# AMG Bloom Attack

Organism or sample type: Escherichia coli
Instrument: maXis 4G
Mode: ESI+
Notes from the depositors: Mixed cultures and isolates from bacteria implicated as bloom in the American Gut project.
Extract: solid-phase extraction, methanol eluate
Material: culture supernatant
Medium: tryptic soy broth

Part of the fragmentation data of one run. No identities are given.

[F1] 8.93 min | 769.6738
164.9847 6
178.9998 9
179.9996 2
180.9806 10
182.9920 3
194.9952 15
195.9965 4
196.9760 5
197.0108 21
198.0126 4
198.9906 9
210.9907 7
213.0061 18
214.0054 5
214.9861 11
215.9865 2
229.0015 15
230.0025 3
230.9965 4
232.9947 3
247.0113 5
769.6749 100

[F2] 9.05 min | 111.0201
78.9981 15
88.0059 15
89.0011 7
89.9996 6
97.0089 100
102.9547 4
103.9436 5
106.0144 24

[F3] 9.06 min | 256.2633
152.0695 11
163.0983 6
170.0604 11
185.0824 10
200.1673 6
209.0719 15
213.1142 9
256.2646 100

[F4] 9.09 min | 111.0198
88.0040 44
88.1135 18
88.9979 16
91.9460 9
94.0639 5
97.0085 100
98.0107 11
98.9979 15
100.0094 16
106.0119 60
107.0130 45
109.0167 7
111.0205 14

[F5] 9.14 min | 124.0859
83.0585 11
84.0447 3
96.0653 1
106.0524 2
124.0863 100

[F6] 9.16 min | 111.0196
88.0016 17
89.0023 9
93.0016 10
97.0094 100
98.0070 16
106.0118 21
109.0142 7

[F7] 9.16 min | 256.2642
91.0486 7
120.0840 8
126.0670 13
126.0868 8
143.1201 15
146.0858 17
152.1207 8
154.0594 10
158.1870 12
182.0816 8
196.1189 10
196.2111 10
212.1042 11
215.1413 12
237.0762 9
256.2646 100

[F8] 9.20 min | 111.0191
78.9969 31
88.0033 100
96.9267 12
97.0062 15
98.0065 17
100.0145 15
106.0142 61

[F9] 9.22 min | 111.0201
88.0051 43
88.9971 10
97.0096 100
98.0074 46
106.0152 39
106.9506 12
107.0117 13
109.0193 9

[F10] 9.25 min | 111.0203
88.0025 41
88.0731 6
97.0100 100
98.0090 14
106.0154 80
107.0119 13

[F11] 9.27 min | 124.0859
79.0534 3
83.0589 5
84.0441 3
105.9558 3
106.0726 4
107.0561 3
124.0864 100

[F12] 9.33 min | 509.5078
88.0750 7
125.0989 6
192.1016 6
217.1703 7
222.0107 6
253.2622 11
254.2438 53
255.2537 18
256.2603 14
271.2745 23
272.2747 9
281.2935 6
282.2795 100
283.2867 13
284.2903 8
285.2661 6
299.3031 16
310.3136 8
311.3217 12
491.4571 6
504.5005 5
509.5072 23

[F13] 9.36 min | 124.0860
107.0301 1
107.0587 2
124.0852 100

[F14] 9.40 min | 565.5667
133.0782 3
209.0979 2
251.1626 2
280.3215 2
281.2955 18
282.2223 2
282.2789 96
283.0595 3
283.2777 11
284.2874 2
299.3075 36
300.3094 9
309.3269 26
310.3099 100
311.3163 7
311.3746 3
312.1694 3
327.3362 22
328.3441 4
545.3737 2
548.5430 3
565.5673 66

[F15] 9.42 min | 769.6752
164.9859 6
178.9988 15
179.9976 4
180.9800 11
181.9810 4
182.9929 4
194.9943 22
195.9955 4
196.9742 9
197.0105 20
198.0103 5
198.9902 13
210.9895 6
213.0043 22
214.0048 4
214.9860 11
228.9991 22
230.0028 3
230.9940 4
232.9934 4
247.0117 10
769.6727 100

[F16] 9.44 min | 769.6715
164.9825 8
178.9995 16
180.0008 4
180.9792 11
182.9969 6
194.9954 13
197.0102 26
197.9774 3
198.0110 4
198.9895 16
210.9891 10
213.0058 36
214.0027 4
214.9843 12
215.9872 3
216.9954 3
229.0002 29
230.0013 6
231.0203 6
232.9988 3
247.0136 11
769.6710 100

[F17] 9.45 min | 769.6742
164.9854 5
179.0004 12
180.0028 2
180.9794 9
182.9928 2
183.9930 2
194.9951 12
195.9957 3
196.9786 5
197.0116 18
198.9919 8
199.9893 2
200.9803 2
210.9893 6
213.0060 19
214.0064 3
214.9834 6
229.0014 17
230.0013 3
232.9973 3
247.0111 5
769.6741 100

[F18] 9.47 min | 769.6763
164.9849 7
179.0003 14
180.9801 7
182.9952 5
194.9958 17
195.9916 3
196.9751 5
197.0117 20
198.0030 2
198.9898 8
199.9902 2
210.9885 7
211.9941 2
213.0071 18
214.0074 4
214.9882 11
228.9995 15
230.0021 4
232.9969 5
247.0093 7
267.0964 2
769.6719 100

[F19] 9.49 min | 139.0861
82.0663 14
96.0819 11
109.0776 17
112.0790 12
121.0747 14
139.0876 100

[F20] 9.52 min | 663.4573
147.1152 12
251.0482 21
252.0510 3
307.1052 3
327.0783 46
328.0852 8
363.1689 4
383.1422 55
384.1514 5
436.9442 4
439.2081 89
440.2053 26
495.2661 93
496.2661 22
497.2644 6
550.3597 2
551.3320 32
552.3331 8
607.3947 100
608.3974 33
609.4074 5
663.4556 75

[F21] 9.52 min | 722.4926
251.0476 7
307.1057 3
327.0808 22
328.0865 4
383.1425 20
439.2036 42
440.2087 10
441.2110 3
495.2669 73
496.2691 19
497.2729 3
551.3265 17
552.3382 7
607.3943 29
608.3936 12
663.4568 100
664.4562 47
664.5240 2
665.4603 9
685.4382 62
686.4427 14
687.4425 3

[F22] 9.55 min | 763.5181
100.1094 2
101.0372 2
101.0699 100
102.0737 6
103.1381 2
164.9457 3
164.9868 4
179.0007 7
180.9775 3
182.9970 3
194.9941 12
196.9722 4
197.0127 8
198.9906 4
210.9915 4
213.0093 13
214.9855 8
217.0009 3
229.0008 10
247.0125 3
247.0550 4
495.2685 3

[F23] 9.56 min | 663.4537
147.1189 9
233.0319 11
251.0471 6
252.0509 5
271.0918 5
307.1097 9
327.0783 28
364.1734 5
383.1359 26
384.1324 5
384.1563 5
439.2035 68
440.2070 7
495.2606 39
496.2688 18
551.3281 31
552.3250 11
553.1741 4
607.3959 59
608.3931 31
661.4461 9
663.4565 100

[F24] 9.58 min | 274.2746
106.0742 9
128.1031 4
205.1555 7
256.2567 9
274.2760 100

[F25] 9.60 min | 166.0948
103.0368 8
103.0533 8
120.0768 34
121.0826 6
123.0957 9
124.0852 85
125.0667 13
136.0979 5
137.1082 6
139.1224 4
149.0632 11
149.0902 12
149.1109 10
166.0943 100

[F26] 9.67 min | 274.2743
106.0826 9
182.1161 5
255.2479 9
274.2780 100

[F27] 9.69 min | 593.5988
89.0561 2
114.0911 3
153.0889 2
176.8584 1
309.2937 4
309.3282 35
310.3114 100
311.2567 2
311.3162 24
312.3164 4
326.3362 2
327.3353 41
328.3448 8
330.1252 1
336.3085 2
353.3524 3
575.5969 1
576.6022 2
590.4747 2
590.5625 2
591.3720 1
593.6016 55

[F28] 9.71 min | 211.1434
86.0933 43
98.0545 16
109.0992 14
110.0591 14
114.0941 10
124.1043 12
126.0722 15
129.0405 12
139.1106 6
139.1787 5
155.0766 9
167.1556 14
172.1110 10
183.1494 17
211.1458 100

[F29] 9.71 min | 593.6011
120.0495 2
124.0993 3
177.1097 2
282.2795 2
308.2943 2
309.2798 2
309.3262 30
310.3127 100
311.3160 17
312.3174 3
312.6950 1
326.7533 2
327.3388 35
328.3040 1
328.3401 6
520.2933 1
547.3539 2
574.5579 1
575.5840 3
589.8264 1
591.5891 1
593.5990 32

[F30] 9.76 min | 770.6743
164.9780 11
179.0001 36
179.9998 18
180.9806 54
182.9929 19
194.9963 27
196.9765 29
197.0106 58
197.9748 12
198.0139 19
198.9906 36
210.9878 14
211.9943 9
213.0067 61
214.0064 15
214.9863 40
216.9833 12
229.0002 81
230.0010 9
232.9985 17
247.0156 14
770.6801 100
